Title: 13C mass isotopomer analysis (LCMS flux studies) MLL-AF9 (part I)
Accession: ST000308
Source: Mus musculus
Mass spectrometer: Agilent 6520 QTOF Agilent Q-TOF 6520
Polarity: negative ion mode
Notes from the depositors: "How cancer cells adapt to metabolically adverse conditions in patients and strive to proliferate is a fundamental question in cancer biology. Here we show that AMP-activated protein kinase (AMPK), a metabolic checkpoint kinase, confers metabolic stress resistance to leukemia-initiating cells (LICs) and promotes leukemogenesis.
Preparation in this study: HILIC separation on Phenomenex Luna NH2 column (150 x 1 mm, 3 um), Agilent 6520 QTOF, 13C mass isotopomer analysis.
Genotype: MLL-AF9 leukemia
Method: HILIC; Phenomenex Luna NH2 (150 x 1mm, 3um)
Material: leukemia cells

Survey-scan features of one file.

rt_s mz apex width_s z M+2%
273 539.323 1.7e3 40 - -
273 185.117 1.6e3 28 - -
274 543.103 1.6e3 47 1 -
274 419.086 1.5e3 47 - -
275 147.044 4.7e3 25 - -
275 601.232 4.1e3 65 1 -
275 159.101 1.6e3 52 - -
275 433.262 1.4e3 43 - -
276 199.166 1.3e3 19 - -
277 467.153 4.4e3 8 1 13
277 621.298 2.6e3 31 1 -
277 236.177 1.4e3 26 - -
278 492.342 3.8e3 43 - -
280 740.507 3.4e3 33 - -
281 347.086 1.4e3 14 - -
281 451.159 1.2e3 10 - -
282 546.128 2.5e3 31 - -
282 468.150 1.8e3 13 - -
282 176.045 1.6e3 68 - -
283 351.216 1.7e3 24 - -
283 568.493 1.5e3 45 - -
283 281.248 1.4e3 64 - -
283 311.166 1.3e3 22 - -
283 673.250 1.3e3 64 - -
283 760.536 1.2e3 36 - -
284 171.101 3.3e3 55 - -
284 236.174 1.5e3 10 - -
284 346.117 1.3e3 22 - -
284 619.446 1.2e3 16 - -
285 263.138 1.3e3 40 - -
286 493.340 1.9e3 44 - -
287 351.218 1.5e3 19 - -
288 281.245 1.4e3 11 - -
288 825.567 1.4e3 56 - -
289 649.297 1.9e3 49 1 -
289 479.102 1.4e3 5 - -
290 716.441 1.7e3 27 - -
290 280.982 1.2e3 34 - -
291 915.479 1.3e3 38 1 -
291 941.494 1.2e3 36 1 57
292 982.988 1.2e3 7 - -
293 284.267 1.5e3 51 - -
294 256.236 1.3e3 9 - -
295 818.535 2.9e3 43 - -
295 867.546 2.3e3 79 - -
295 399.052 1.9e3 71 - -
295 786.511 1.5e3 54 1 -
295 451.164 1.2e3 19 - -
297 598.306 3.7e3 39 - -
297 569.272 1.9e3 47 1 -
297 753.538 1.7e3 27 - -
297 657.275 1.6e3 23 - -
297 503.096 1.6e3 28 - -
297 377.084 1.4e3 85 - -
297 502.418 1.3e3 49 - -
298 145.086 1.8e3 40 - -
298 754.526 1.4e3 30 - -
298 173.111 1.3e3 11 - -
299 553.190 1.2e3 16 - -
300 131.071 5.4e3 46 - -
300 595.287 3.4e3 40 - -
300 723.503 1.4e3 94 - -
300 401.049 1.2e3 81 - -
301 836.534 2.2e3 43 - -
301 868.548 1.6e3 85 - -
301 256.233 1.5e3 18 - -
301 891.478 1.4e3 39 - -
303 501.414 3.8e3 49 - -
303 752.533 3.0e3 48 - -
303 360.120 1.2e3 8 - -
304 182.012 5.1e3 45 - -
304 781.494 2.0e3 67 - -
304 583.324 2.0e3 39 - -
304 848.640 1.5e3 26 - -
305 585.336 3.0e3 30 1 -
305 239.075 2.8e3 54 - -
305 141.016 2.1e3 156 - -
306 779.527 1.6e3 34 - -
306 780.530 1.3e3 40 - -
307 797.518 3.7e3 71 - -
307 823.579 2.2e3 72 - -
307 596.290 1.3e3 35 - -
307 128.035 1.2e3 36 - -
308 261.054 1.2e3 30 - -
309 570.465 4.1e3 44 - -
309 445.131 1.7e3 43 - -
309 388.826 1.4e3 48 - -
310 264.057 4.0e3 30 - -
310 778.528 2.5e3 55 - -
310 157.085 1.5e3 58 - -
311 466.163 2.3e3 12 - -
311 798.517 1.9e3 41 - -
311 753.532 1.7e3 8 - -
311 282.084 1.5e3 25 - -
311 395.092 1.4e3 63 - -
311 88.040 1.2e3 42 - -
312 572.464 2.1e3 47 1 -
312 571.467 2.1e3 57 - -
312 98.006 2.0e3 26 - -
312 826.559 1.5e3 28 - -
